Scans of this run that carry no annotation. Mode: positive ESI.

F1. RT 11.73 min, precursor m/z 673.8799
(265.9610 100)
(226.9527 52)
(200.9530 40)
(336.9261 29)
(430.9115 24)
(158.9681 23)
(197.9774 18)
(333.9583 15)
(242.9301 13)
(230.9196 13)
(362.9304 13)
(266.9597 11)
(404.9152 11)
(446.8775 11)
(379.9144 11)
(393.2812 11)
(438.8613 11)
(375.3237 10)

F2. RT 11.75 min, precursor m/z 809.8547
(150.1243 100)
(265.9618 61)
(401.9390 41)
(226.9524 41)
(362.9262 38)
(430.9165 33)
(158.9633 32)
(404.9220 30)
(266.9645 30)
(559.8886 28)
(226.9899 23)
(472.9090 22)
(268.9410 21)
(151.1294 21)
(386.2563 21)
(134.1005 20)
(489.8740 20)
(177.0909 19)

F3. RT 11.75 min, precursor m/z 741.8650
(226.9499 100)
(265.9625 66)
(158.9618 35)
(401.9355 34)
(242.9293 26)
(336.9274 26)
(294.9445 25)
(362.9271 24)
(404.9092 23)
(200.9521 20)
(469.9258 19)
(430.9164 16)
(311.9289 15)
(243.9642 14)
(381.1221 13)
(378.9022 13)
(262.8690 12)
(221.9716 11)

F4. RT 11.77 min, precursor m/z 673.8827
(226.9501 100)
(265.9590 77)
(200.9528 60)
(336.9293 30)
(158.9644 20)
(149.0255 15)
(401.9414 14)
(660.8600 14)
(362.9209 14)
(301.2073 13)
(335.1951 13)
(404.8071 13)
(160.9655 12)
(237.0849 12)
(310.9282 12)
(579.8808 11)
(325.2641 11)
(201.9612 11)

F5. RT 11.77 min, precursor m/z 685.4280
(158.9675 100)
(226.9505 91)
(682.6967 71)
(275.1651 65)
(502.8748 64)
(401.9377 62)
(537.9293 59)
(369.1808 55)
(265.9681 52)
(274.8944 52)
(472.8935 50)
(197.9761 48)
(216.9216 48)
(460.9298 48)
(682.5176 48)
(342.8572 46)
(362.9167 46)
(319.1446 45)

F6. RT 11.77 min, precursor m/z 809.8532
(150.1278 100)
(226.9505 89)
(265.9637 47)
(401.9390 42)
(362.9263 40)
(472.9111 29)
(469.9304 23)
(266.0248 20)
(336.9276 19)
(404.9149 19)
(135.1023 19)
(333.9537 18)
(354.8938 17)
(431.9229 17)
(582.8800 17)
(430.9194 17)
(635.9229 17)
(498.8823 16)

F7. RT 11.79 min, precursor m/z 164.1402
(135.1030 100)
(134.0966 66)
(148.1119 41)
(121.0889 29)
(149.1182 26)
(164.1429 26)
(150.1233 19)
(136.1072 17)
(120.0789 14)
(107.0780 11)
(146.0953 11)
(91.0534 9)
(132.0758 9)
(115.0496 7)
(108.0737 7)
(133.9280 7)
(148.0793 7)
(120.1054 6)

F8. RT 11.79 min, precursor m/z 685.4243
(226.9509 100)
(278.9385 41)
(200.9586 41)
(423.1664 39)
(481.1789 39)
(256.9627 37)
(284.9100 37)
(158.9595 34)
(430.9212 34)
(557.8196 33)
(683.5638 33)
(683.4255 32)
(294.9548 30)
(354.8942 30)
(340.2243 30)
(367.1076 30)
(336.9258 29)
(401.9336 28)

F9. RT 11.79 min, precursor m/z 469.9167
(129.9875 100)
(200.9586 28)
(347.1348 19)
(251.1292 18)
(158.9662 17)
(161.1349 16)
(393.2272 15)
(351.2331 15)
(382.1533 15)
(128.9497 14)
(181.1157 14)
(227.9599 14)
(302.9821 13)
(179.0646 12)
(251.0851 12)
(197.9735 12)
(385.1197 11)
(403.0995 11)

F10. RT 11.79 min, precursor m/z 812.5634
(150.1283 100)
(151.1315 23)
(226.9522 17)
(135.1047 12)
(265.9593 9)
(430.9141 9)
(469.9432 8)
(472.8986 7)
(498.9000 6)
(404.9162 6)
(158.9654 6)
(447.9070 6)
(362.9262 5)
(336.9314 5)
(270.9886 4)
(401.9321 4)
(205.0931 4)
(540.8971 4)

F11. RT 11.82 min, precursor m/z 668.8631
(226.9518 100)
(430.9178 79)
(362.9269 65)
(498.9086 31)
(566.8867 16)
(158.9620 16)
(635.8964 16)
(499.9053 15)
(634.8907 14)
(362.9785 14)
(243.9434 14)
(294.9370 13)
(469.9301 13)
(292.8968 12)
(394.8908 12)
(379.9043 11)
(381.2908 11)
(570.8500 11)

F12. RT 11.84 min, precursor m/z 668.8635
(226.9504 100)
(430.9173 55)
(362.9277 48)
(158.9645 36)
(498.9076 28)
(431.9180 19)
(499.9142 16)
(566.9043 16)
(665.4744 13)
(149.0210 12)
(500.9010 12)
(78.8719 12)
(395.0968 11)
(422.8929 11)
(464.8705 11)
(474.8920 11)
(363.9273 11)
(635.8918 11)

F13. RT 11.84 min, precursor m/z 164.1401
(134.0969 100)
(135.1036 99)
(120.0831 68)
(149.1221 36)
(136.1074 26)
(148.1108 23)
(47.9804 17)
(121.0891 15)
(148.1401 15)
(117.0713 14)
(164.1431 12)
(124.0769 11)
(133.0908 11)
(137.1208 11)
(107.0705 10)
(146.0811 9)
(104.0488 8)
(131.0739 6)

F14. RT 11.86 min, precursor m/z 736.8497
(226.9532 100)
(498.9140 71)
(362.9292 42)
(158.9659 37)
(430.9193 29)
(566.8938 25)
(702.8508 23)
(294.9418 19)
(226.8799 18)
(218.9200 14)
(378.9122 13)
(363.9729 13)
(265.9607 12)
(393.3108 12)
(545.1551 12)
(670.1805 12)
(464.8706 12)
(634.8857 11)

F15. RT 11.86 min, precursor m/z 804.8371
(226.9538 100)
(362.9299 88)
(702.8773 47)
(498.9082 47)
(566.8909 34)
(430.9217 33)
(136.1183 23)
(462.8688 22)
(327.9014 21)
(770.8630 21)
(158.9619 20)
(227.9622 18)
(327.9843 17)
(564.9505 17)
(567.8967 17)
(363.9514 16)
(770.8172 15)
(583.8714 15)

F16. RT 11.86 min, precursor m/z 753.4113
(685.4418 100)
(686.4407 28)
(709.4025 20)
(362.9348 18)
(226.9491 15)
(711.3804 15)
(265.9679 14)
(159.9676 14)
(158.9662 13)
(394.8912 12)
(430.9207 12)
(608.8763 10)
(710.3893 10)
(317.9059 10)
(347.2022 10)
(130.0143 9)
(209.0657 9)
(106.9534 9)

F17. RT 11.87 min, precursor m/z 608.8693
(200.9522 100)
(336.9299 99)
(226.9536 60)
(242.9268 55)
(265.9631 38)
(404.9142 35)
(430.9232 32)
(362.9415 29)
(294.9395 26)
(401.9486 26)
(472.9092 25)
(270.9745 24)
(337.9286 24)
(440.9631 23)
(227.9579 21)
(136.1136 20)
(338.0186 19)
(379.9357 18)

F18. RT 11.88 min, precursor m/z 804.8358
(226.9539 100)
(362.9283 37)
(430.9196 35)
(702.8776 33)
(498.8885 28)
(566.8954 25)
(431.9284 23)
(158.9684 23)
(634.8614 17)
(625.9818 17)
(137.1232 15)
(421.8909 15)
(296.9335 13)
(461.8975 13)
(393.2990 12)
(464.8707 12)
(598.8459 12)
(242.9278 11)

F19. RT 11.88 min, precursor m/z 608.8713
(200.9519 100)
(226.9539 41)
(336.9289 27)
(362.9232 25)
(266.9665 21)
(235.0705 17)
(515.7397 16)
(158.9626 15)
(541.1153 15)
(268.9594 13)
(282.3164 13)
(202.9614 13)
(381.1198 12)
(201.9731 12)
(337.9222 12)
(294.9334 12)
(270.0104 11)
(298.9152 11)

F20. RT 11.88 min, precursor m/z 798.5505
(136.1130 100)
(226.9538 34)
(137.1180 24)
(362.9273 17)
(158.9618 17)
(336.9348 13)
(492.5685 11)
(333.9439 11)
(363.3430 11)
(404.9326 11)
(394.9268 11)
(420.9063 11)
(456.8172 11)
(685.4438 11)
(430.9449 10)
(443.9229 10)
(488.8921 10)
(45.9027 10)

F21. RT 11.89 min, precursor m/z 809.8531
(150.1281 100)
(151.1307 13)
(226.9504 13)
(135.1062 5)
(134.0980 4)
(430.9161 4)
(404.9250 4)
(337.9382 3)
(472.9100 3)
(362.9249 3)
(265.9645 3)
(469.9365 2)
(158.9650 2)

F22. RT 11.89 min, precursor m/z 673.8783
(265.9653 100)
(226.9531 65)
(200.9521 53)
(336.9330 39)
(362.9292 26)
(243.9428 26)
(158.9606 25)
(227.9624 16)
(270.9230 16)
(242.9283 15)
(372.9428 13)
(129.9828 12)
(201.9561 12)
(266.9744 12)
(375.9467 12)
(404.9067 12)
(671.4951 12)
(197.9739 11)

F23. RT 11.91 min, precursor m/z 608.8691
(336.9291 100)
(404.9187 71)
(226.9526 62)
(200.9537 56)
(265.9649 48)
(362.9271 39)
(430.9152 35)
(314.1416 23)
(475.0008 21)
(294.9273 21)
(158.9700 19)
(472.9309 19)
(150.1258 18)
(472.2418 18)
(364.1554 17)
(129.9879 17)
(172.1163 17)
(310.9293 17)

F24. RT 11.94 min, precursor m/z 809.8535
(150.1278 100)
(226.9535 50)
(430.9150 31)
(401.9370 18)
(135.1063 15)
(336.9243 12)
(608.9013 11)
(472.9150 10)
(402.9448 10)
(431.9317 10)
(498.9099 9)
(667.8696 9)
(362.9293 9)
(577.3887 9)
(469.9282 8)
(337.9347 8)
(447.8904 8)
(708.2242 8)

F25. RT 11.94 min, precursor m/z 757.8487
(226.9502 100)
(362.9304 89)
(265.9641 40)
(352.9002 39)
(420.8876 38)
(686.4459 24)
(294.9342 22)
(430.9187 22)
(491.9311 22)
(200.9517 21)
(364.9306 21)
(559.5338 21)
(753.6310 20)
(469.9481 20)
(472.9046 18)
(158.9653 18)
(323.0115 18)
(610.8919 17)

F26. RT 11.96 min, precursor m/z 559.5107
(158.9642 100)
(216.9271 69)
(226.9502 59)
(218.9217 50)
(254.1319 36)
(284.9074 32)
(227.0210 29)
(366.8952 29)
(423.2045 29)
(267.0559 29)
(528.7292 29)
(357.1446 28)
(200.9478 27)
(557.4828 27)
(271.8976 27)
(557.3795 26)
(371.9637 25)
(352.9000 25)

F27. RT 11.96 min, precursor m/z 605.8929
(200.9505 100)
(226.9511 58)
(158.9626 54)
(265.9643 53)
(129.9869 23)
(197.9816 21)
(53.9809 17)
(367.9099 15)
(404.9152 14)
(162.9417 13)
(439.1433 13)
(368.8954 13)
(273.1757 12)
(300.9080 12)
(242.9316 12)
(266.9713 12)
(375.9508 12)
(575.1911 12)

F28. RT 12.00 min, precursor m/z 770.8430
(226.9519 100)
(362.9288 53)
(430.9177 39)
(158.9612 21)
(294.9390 19)
(498.9096 12)
(566.8983 6)
(363.9314 6)
(431.9323 5)
(227.9546 5)
(634.8673 5)
(364.9247 5)
(228.9527 4)
(364.9310 4)
(560.5358 4)
(431.0805 3)
(464.0210 3)
(359.1401 3)

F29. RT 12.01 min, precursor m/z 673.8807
(226.9532 100)
(200.9548 49)
(265.9619 45)
(129.9892 34)
(336.9290 32)
(404.9141 32)
(401.9385 23)
(362.9337 23)
(574.9706 22)
(227.9512 21)
(244.9267 19)
(294.9326 19)
(337.9489 18)
(437.1874 17)
(131.0098 16)
(472.8945 16)
(405.9180 16)
(266.9599 15)

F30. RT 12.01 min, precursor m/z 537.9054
(200.9529 100)
(129.9889 67)
(282.2814 56)
(158.9643 51)
(299.2923 25)
(198.9710 22)
(226.9525 22)
(225.0697 21)
(90.9756 20)
(266.9774 20)
(265.9591 20)
(283.2812 20)
(366.9136 19)
(197.9804 19)
(498.3384 18)
(287.1351 17)
(301.3081 17)
(107.9642 16)

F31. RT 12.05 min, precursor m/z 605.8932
(200.9544 100)
(129.9875 77)
(265.9660 75)
(226.9555 38)
(242.9255 37)
(158.9673 33)
(267.9701 33)
(557.4937 19)
(230.9366 16)
(430.9212 16)
(107.9626 16)
(301.2127 16)
(218.9237 16)
(266.9622 15)
(336.9289 15)
(200.9879 14)
(366.9011 14)
(410.2618 14)

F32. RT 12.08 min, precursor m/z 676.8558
(336.9395 100)
(226.9584 73)
(404.9228 61)
(265.9719 58)
(430.9315 47)
(472.9174 45)
(200.9583 44)
(582.8877 35)
(401.9479 31)
(270.9795 28)
(158.9699 26)
(474.9585 24)
(405.9343 23)
(464.8478 22)
(651.8930 22)
(469.9429 21)
(601.1910 21)
(540.9000 20)

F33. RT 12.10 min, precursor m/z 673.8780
(226.9612 100)
(265.9767 90)
(200.9599 63)
(158.9724 45)
(336.9456 43)
(333.9811 29)
(472.9320 27)
(268.9620 26)
(189.8135 19)
(362.9505 19)
(303.1700 16)
(129.9968 15)
(228.9637 15)
(208.8970 14)
(249.1142 14)
(401.9611 14)
(177.1660 14)
(217.1287 14)

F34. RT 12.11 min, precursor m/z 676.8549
(226.9689 100)
(336.9543 56)
(430.9466 55)
(404.9458 55)
(362.9518 48)
(472.9378 48)
(265.9880 45)
(401.9877 39)
(294.9554 37)
(431.9700 34)
(498.9342 31)
(582.9019 29)
(200.9679 28)
(242.9402 28)
(556.9139 25)
(537.9850 24)
(270.9976 21)
(406.9810 21)

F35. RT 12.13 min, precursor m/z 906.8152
(430.9565 100)
(226.9717 59)
(362.9583 49)
(566.9398 39)
(498.9525 37)
(567.9420 21)
(634.9440 19)
(499.9576 11)
(702.9320 11)
(363.9662 10)
(772.9330 10)
(770.9401 9)
(635.9295 9)
(158.9791 8)
(902.8184 8)
(904.8329 8)
(838.9169 8)
(294.9726 7)

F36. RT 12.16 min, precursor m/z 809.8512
(226.9759 100)
(150.1440 67)
(265.9955 43)
(362.9701 42)
(430.9561 41)
(403.9804 24)
(472.9412 23)
(401.9810 22)
(267.0005 17)
(404.9666 17)
(472.9689 16)
(431.9760 16)
(575.2015 15)
(266.1069 15)
(203.1313 14)
(378.9385 14)
(428.1746 14)
(158.9825 14)

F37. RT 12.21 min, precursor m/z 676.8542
(226.9855 100)
(266.0038 72)
(336.9794 71)
(472.9826 52)
(362.9806 40)
(158.9929 32)
(447.9783 28)
(200.9824 27)
(401.9945 26)
(430.9831 25)
(540.9771 24)
(404.9838 22)
(405.9825 22)
(338.0009 21)
(271.0182 19)
(498.9820 19)
(545.4663 19)
(130.0092 16)

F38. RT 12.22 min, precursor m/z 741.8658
(226.9902 100)
(200.9809 44)
(336.9790 33)
(266.0038 32)
(430.9771 27)
(362.9860 22)
(469.9992 20)
(404.9770 17)
(471.0055 15)
(402.0072 14)
(399.3784 14)
(399.2232 13)
(434.9740 13)
(472.9767 13)
(583.0046 13)
(158.9861 12)
(467.2106 12)
(201.9927 12)

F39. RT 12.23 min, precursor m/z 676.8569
(226.9936 100)
(336.9865 67)
(266.0121 35)
(404.9916 31)
(158.9963 28)
(200.9855 26)
(362.9923 26)
(430.9922 21)
(402.0110 20)
(472.9829 18)
(470.0072 17)
(446.9578 15)
(538.0171 15)
(648.0133 14)
(599.6714 14)
(363.0611 13)
(432.0079 13)
(658.1557 13)

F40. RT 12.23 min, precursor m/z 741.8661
(336.9897 100)
(266.0104 65)
(226.9899 54)
(200.9882 48)
(158.9918 33)
(402.0197 32)
(227.9990 27)
(430.9962 26)
(198.0112 23)
(334.0142 23)
(567.0264 17)
(318.0004 16)
(540.9845 16)
(404.9868 15)
(401.2985 14)
(242.9675 13)
(381.3571 13)
(267.0014 13)

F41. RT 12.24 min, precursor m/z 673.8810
(226.9909 100)
(266.0118 80)
(200.9872 52)
(362.9949 31)
(158.9907 27)
(430.9871 27)
(447.9893 26)
(267.0134 23)
(336.9889 17)
(377.3218 17)
(130.0151 15)
(216.9630 15)
(232.9435 14)
(294.9850 14)
(405.0833 14)
(571.9540 13)
(610.9641 13)
(421.9645 13)

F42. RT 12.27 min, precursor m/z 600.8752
(226.9928 100)
(362.9942 39)
(430.9937 30)
(158.9901 18)
(294.9905 13)
(431.9905 12)
(498.9914 12)
(258.9397 10)
(566.9901 10)
(465.1935 9)
(243.9901 8)
(432.9933 7)
(461.2610 7)
(266.0079 7)
(353.1515 7)
(512.4644 7)
(504.1805 7)
(152.1639 7)

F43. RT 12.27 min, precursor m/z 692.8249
(226.9927 100)
(216.9627 55)
(158.9922 31)
(404.9829 26)
(200.9960 23)
(420.9743 22)
(431.0096 20)
(243.1793 20)
(336.9767 17)
(277.0073 17)
(352.9617 16)
(474.9548 16)
(218.9559 15)
(410.9382 14)
(203.0995 14)
(266.0061 14)
(337.9911 14)
(362.9908 14)

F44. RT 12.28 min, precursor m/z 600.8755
(226.9890 100)
(362.9883 47)
(430.9891 40)
(158.9903 27)
(294.9908 18)
(227.9910 18)
(150.1529 15)
(498.9882 14)
(363.9826 11)
(242.9596 10)
(395.3747 10)
(502.9667 9)
(395.9566 9)
(433.0057 8)
(120.0968 8)
(465.2894 8)
(228.9924 8)
(336.9874 8)

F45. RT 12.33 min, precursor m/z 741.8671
(226.9820 100)
(265.9974 61)
(401.9951 35)
(336.9655 34)
(200.9769 20)
(498.9725 18)
(404.9754 15)
(472.9540 14)
(362.9868 14)
(540.9642 14)
(198.0036 13)
(606.5670 13)
(294.9785 12)
(327.0440 12)
(539.9786 12)
(334.9997 12)
(499.9742 12)
(310.9455 12)

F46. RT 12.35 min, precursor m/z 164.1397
(134.1126 100)
(135.1201 64)
(149.1384 32)
(120.0926 21)
(148.1274 18)
(121.1041 14)
(94.0510 11)
(122.1062 11)
(146.1204 11)
(132.0937 10)
(160.1323 10)
(106.0744 10)
(108.0927 10)
(150.1456 9)
(107.0853 9)
(136.9877 8)
(105.0744 7)
(133.0929 7)

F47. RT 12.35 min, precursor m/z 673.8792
(265.9939 100)
(226.9793 89)
(336.9695 64)
(158.9804 56)
(200.9761 53)
(197.9985 31)
(404.9657 25)
(243.9813 19)
(447.5126 18)
(413.3899 18)
(294.9745 17)
(607.4893 17)
(263.1847 17)
(299.0157 17)
(268.0007 17)
(430.9641 17)
(670.6398 16)
(242.9689 16)

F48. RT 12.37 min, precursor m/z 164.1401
(135.1187 100)
(134.1099 64)
(120.0920 21)
(148.1281 20)
(149.1282 16)
(150.1368 12)
(107.0842 11)
(115.0678 10)
(132.0986 10)
(136.1211 10)
(121.1013 9)
(160.1046 9)
(146.1199 8)
(118.0761 8)
(119.0795 7)
(130.0773 7)
(95.0869 6)
(137.0089 6)

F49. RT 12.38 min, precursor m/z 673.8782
(226.9752 100)
(200.9726 70)
(265.9897 57)
(362.9644 38)
(642.8940 20)
(130.0009 20)
(197.9991 20)
(499.1670 20)
(418.3760 19)
(107.9732 19)
(335.0915 19)
(428.9369 18)
(294.9783 18)
(266.9969 18)
(438.6993 18)
(515.9544 18)
(354.9456 17)
(298.9492 16)

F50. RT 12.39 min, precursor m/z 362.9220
(158.9788 100)
(226.9721 31)
(240.0736 24)
(90.9841 20)
(232.0852 19)
(339.1499 13)
(230.0828 12)
(159.9763 11)
(176.9982 11)
(229.9374 10)
(361.2903 10)
(293.0959 10)
(215.0599 10)
(347.2060 9)
(221.1678 8)
(295.1200 8)
(231.0887 8)
(219.1096 8)

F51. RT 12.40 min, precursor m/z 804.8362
(226.9722 100)
(430.9622 44)
(362.9558 37)
(702.9391 35)
(498.9419 22)
(770.9364 17)
(634.9474 14)
(420.9300 13)
(294.9626 12)
(556.9005 11)
(769.0331 11)
(227.9679 11)
(282.9796 11)
(473.9920 11)
(669.0842 11)
(136.0695 10)
(448.9484 10)
(158.9808 10)

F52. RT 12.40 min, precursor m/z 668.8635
(226.9724 100)
(430.9534 45)
(158.9763 42)
(362.9606 40)
(431.9580 21)
(498.9470 20)
(566.9290 20)
(294.9699 19)
(634.9383 15)
(604.3647 12)
(175.0442 10)
(364.9844 9)
(131.1262 9)
(364.9540 8)
(149.0408 8)
(227.9693 8)
(301.2420 8)
(571.0706 8)

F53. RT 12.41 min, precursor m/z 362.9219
(158.9756 100)
(226.9664 40)
(90.9842 24)
(240.0731 14)
(233.0833 10)
(91.0030 9)
(361.2167 8)
(231.0822 8)
(230.0737 7)
(90.9479 7)
(159.0513 7)
(232.0803 6)
(241.0752 6)
(159.9738 6)
(221.1378 6)
(242.0682 6)
(148.1142 6)
(328.1840 6)

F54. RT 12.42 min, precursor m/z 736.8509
(226.9671 100)
(430.9449 70)
(362.9550 59)
(498.9390 35)
(294.9677 34)
(158.9767 22)
(566.9311 21)
(227.0098 19)
(634.9294 19)
(702.9186 18)
(401.9706 16)
(500.9319 13)
(434.9338 13)
(326.9304 12)
(364.9598 12)
(228.9736 11)
(733.8721 11)
(289.1725 10)

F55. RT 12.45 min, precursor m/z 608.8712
(336.9474 100)
(200.9614 64)
(226.9681 63)
(362.9534 38)
(311.9438 32)
(158.9786 27)
(404.9392 27)
(265.9804 26)
(391.9009 25)
(401.9709 23)
(135.0111 21)
(227.9609 19)
(270.9942 18)
(431.9480 18)
(465.1665 18)
(333.9650 18)
(337.9522 18)
(243.9504 16)

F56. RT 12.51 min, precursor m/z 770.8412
(226.9546 100)
(430.9211 49)
(362.9317 47)
(294.9436 19)
(158.9645 8)
(498.9097 8)
(363.9374 8)
(431.9261 8)
(227.9531 7)
(364.9393 6)
(566.9133 5)
(566.9045 5)
(634.8947 4)
(321.0677 3)
(228.9587 3)
(730.6390 3)
(624.8525 3)
(668.8940 3)

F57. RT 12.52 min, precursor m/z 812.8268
(150.1298 100)
(472.9076 54)
(226.9532 45)
(608.8840 39)
(540.9037 36)
(430.9163 34)
(469.9281 31)
(537.9488 31)
(401.9500 28)
(242.9240 28)
(541.8935 27)
(362.9311 26)
(474.9528 22)
(426.1938 18)
(333.9577 18)
(743.6558 18)
(265.9732 17)
(516.9200 17)

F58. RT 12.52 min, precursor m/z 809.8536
(226.9528 100)
(150.1293 77)
(430.9186 58)
(265.9640 44)
(362.9293 43)
(401.9385 34)
(158.9598 31)
(469.9428 30)
(336.9319 27)
(472.9093 25)
(404.9251 23)
(200.9523 21)
(449.9182 18)
(536.8831 18)
(463.8841 17)
(305.1023 17)
(540.8950 17)
(135.1113 16)

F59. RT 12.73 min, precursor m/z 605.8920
(200.9508 100)
(226.9520 83)
(265.9604 62)
(129.9862 52)
(158.9642 22)
(243.9390 22)
(336.9276 21)
(433.2088 20)
(164.1111 17)
(294.9372 16)
(311.0430 16)
(304.9760 15)
(358.9420 15)
(419.0845 14)
(268.9338 13)
(159.9691 13)
(306.1762 13)
(197.9782 13)

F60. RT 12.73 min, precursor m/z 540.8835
(200.9513 100)
(226.9519 52)
(158.9629 50)
(129.9866 25)
(265.9603 24)
(336.9343 23)
(227.9559 15)
(366.2218 15)
(132.9848 14)
(380.3057 14)
(176.9316 13)
(242.9174 13)
(266.9921 12)
(268.9665 12)
(135.0029 11)
(508.2878 11)
(289.1402 11)
(337.1791 10)

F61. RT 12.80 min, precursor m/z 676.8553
(226.9514 100)
(336.9214 70)
(200.9514 65)
(265.9592 47)
(401.9314 27)
(404.9122 26)
(227.9461 20)
(354.0910 20)
(403.0262 20)
(272.1125 19)
(242.9217 19)
(443.9287 18)
(469.9139 18)
(270.9745 18)
(402.9423 18)
(129.9886 18)
(405.9120 18)
(337.9546 17)

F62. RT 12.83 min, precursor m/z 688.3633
(226.9524 100)
(685.4362 42)
(265.9741 39)
(158.9614 32)
(540.8755 27)
(541.8977 27)
(242.9229 27)
(548.8709 27)
(265.9520 26)
(198.9596 26)
(276.8803 26)
(670.9547 26)
(363.9594 24)
(608.8580 24)
(677.8700 23)
(263.1300 23)
(486.9305 22)
(533.1600 22)

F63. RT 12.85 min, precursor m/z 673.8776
(265.9626 100)
(200.9505 74)
(226.9518 60)
(336.9328 41)
(158.9621 37)
(242.9224 21)
(447.9167 20)
(430.9161 19)
(487.4047 18)
(336.9854 18)
(498.9044 17)
(240.0659 16)
(173.0773 16)
(226.9924 15)
(469.9189 15)
(404.9120 14)
(362.9257 14)
(375.9508 14)

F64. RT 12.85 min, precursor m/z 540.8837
(200.9497 100)
(197.9751 50)
(158.9650 32)
(226.9477 28)
(307.9618 18)
(243.9426 16)
(242.9120 15)
(265.9615 15)
(283.2817 15)
(135.0006 14)
(202.9573 14)
(129.9886 14)
(227.9559 14)
(311.9333 13)
(132.9825 13)
(282.2978 12)
(289.1504 12)
(252.9037 12)

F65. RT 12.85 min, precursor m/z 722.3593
(226.9498 100)
(447.9111 58)
(362.9293 43)
(430.9179 39)
(515.8891 24)
(379.9224 19)
(719.8242 19)
(265.9597 18)
(498.9120 18)
(702.8607 17)
(537.9036 16)
(243.9390 15)
(336.9363 15)
(472.8827 15)
(710.9229 15)
(566.8907 15)
(158.9613 15)
(283.0909 15)

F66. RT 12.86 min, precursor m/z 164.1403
(135.1029 100)
(134.0968 89)
(149.1174 34)
(136.1084 33)
(120.0789 31)
(148.1091 27)
(132.0820 10)
(119.0754 9)
(150.1253 9)
(121.0905 9)
(164.1417 9)
(147.1078 8)
(131.0753 8)
(162.1234 8)
(93.0558 6)
(93.0712 6)
(107.0742 6)
(133.0903 6)

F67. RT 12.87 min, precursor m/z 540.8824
(200.9515 100)
(158.9646 43)
(226.9522 35)
(129.9834 26)
(244.9252 17)
(219.1365 16)
(268.9425 16)
(270.9742 16)
(242.9232 15)
(480.3474 14)
(236.9982 13)
(538.3604 13)
(197.9781 13)
(312.0123 13)
(265.9592 12)
(294.9388 12)
(427.9267 12)
(539.3306 12)

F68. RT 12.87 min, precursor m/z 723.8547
(226.9492 100)
(685.4338 59)
(362.9267 38)
(430.9128 36)
(265.9639 28)
(472.9208 19)
(158.9700 19)
(537.9188 19)
(686.4304 18)
(294.9388 18)
(244.9719 17)
(449.9617 15)
(558.8938 15)
(431.9088 14)
(363.9287 13)
(451.8803 13)
(194.0910 13)
(498.8814 13)

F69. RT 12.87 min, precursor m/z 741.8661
(226.9499 100)
(265.9613 63)
(430.9190 50)
(336.9290 47)
(472.8984 37)
(200.9538 36)
(158.9624 31)
(404.9148 31)
(294.9378 29)
(362.9236 29)
(401.9354 23)
(243.9482 22)
(572.9407 21)
(515.8762 20)
(268.9598 20)
(583.8680 18)
(575.8980 17)
(242.9240 17)

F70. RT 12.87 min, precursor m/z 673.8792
(226.9520 100)
(265.9626 88)
(336.9218 48)
(200.9538 26)
(401.9352 24)
(239.9578 17)
(671.4594 16)
(268.9326 15)
(228.8551 14)
(640.9037 14)
(158.9630 14)
(404.9126 14)
(201.1579 14)
(352.8969 13)
(129.9907 13)
(266.9660 13)
(270.9774 13)
(447.8954 13)

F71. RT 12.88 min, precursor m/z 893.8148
(226.9510 100)
(430.9165 52)
(608.8707 48)
(294.9320 43)
(624.8682 37)
(265.9563 36)
(566.9067 36)
(362.9271 31)
(890.7148 30)
(464.9961 28)
(363.0901 27)
(692.8266 27)
(702.8657 26)
(489.0624 25)
(227.9681 24)
(488.8748 24)
(486.9056 24)
(333.9524 23)

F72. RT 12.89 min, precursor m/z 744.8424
(226.9494 100)
(336.9271 86)
(469.9301 56)
(430.9109 41)
(540.8926 36)
(265.9605 30)
(472.9065 30)
(362.9238 28)
(242.9268 27)
(608.8868 26)
(404.9155 25)
(651.8782 24)
(447.8986 22)
(294.9372 20)
(150.1344 19)
(448.8982 19)
(227.9522 18)
(401.9313 18)

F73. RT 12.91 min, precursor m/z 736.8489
(226.9513 100)
(430.9142 60)
(566.8940 40)
(158.9626 39)
(362.9243 37)
(702.8732 22)
(498.9119 16)
(634.8834 16)
(499.8971 15)
(298.9098 14)
(635.8676 13)
(430.9949 13)
(363.9321 13)
(416.0622 11)
(591.4952 11)
(567.8907 11)
(519.9611 11)
(242.9326 10)

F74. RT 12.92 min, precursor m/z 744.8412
(226.9526 100)
(362.9240 51)
(401.9364 48)
(540.8868 39)
(430.9149 39)
(336.9254 38)
(472.8982 36)
(265.9608 29)
(404.9214 28)
(498.9216 21)
(469.9261 20)
(634.8713 18)
(699.6484 17)
(507.9821 16)
(276.0327 16)
(200.9512 15)
(537.9323 15)
(566.8842 14)

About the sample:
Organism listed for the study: Scleractinia
Acquired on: maXis
Preparation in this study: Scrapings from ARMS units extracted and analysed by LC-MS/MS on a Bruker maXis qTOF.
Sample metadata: material: ARMS unit scrapings; setting: coral reef with pH gradient, Papua New Guinea; method: maXis qTOF LC-MS
Dataset: Papua New Guinea pH gradient ARMS
Keywords: marine, coral, ARMS
MassIVE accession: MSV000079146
